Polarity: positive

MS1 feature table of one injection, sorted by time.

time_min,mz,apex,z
7.89,392.369,2.9e3,-
7.89,347.315,2.7e3,-
7.89,91.504,1.3e4,-
7.89,99.513,1.1e4,-
7.89,100.510,4.8e3,-
7.89,795.510,3.8e3,-
7.89,334.309,3.2e3,-
7.89,769.494,2.8e3,-
7.90,727.560,8.5e3,-
7.90,666.475,5.2e3,-
7.90,838.494,2.6e3,-
7.90,177.112,2.5e3,-
7.91,812.553,9.7e3,-
7.91,855.566,5.7e3,-
7.91,429.335,2.5e3,-
7.91,837.493,5.3e3,-
7.92,140.996,1.4e4,-
7.92,705.579,1.2e4,-
7.92,863.509,7.5e3,-
7.92,271.158,2.6e3,-
7.93,217.101,7.2e3,-
7.93,734.563,3.1e3,-
7.93,186.981,6.8e3,-
7.93,145.954,4.6e3,-
7.93,560.413,4.1e3,-
7.93,189.113,3.4e3,-
7.94,565.362,6.2e3,1
7.94,516.387,5.6e3,-
7.94,893.556,4.0e3,-
7.94,864.507,3.3e3,-
7.94,824.552,3.1e3,-
7.94,534.391,2.9e3,-
7.94,604.444,2.6e3,1
7.94,328.320,2.5e3,-
7.95,184.985,1.9e4,1
7.95,915.544,4.0e3,1
7.95,143.959,9.2e3,-
7.95,472.362,8.2e3,-
7.95,236.070,4.5e3,-
7.95,247.167,3.7e3,-
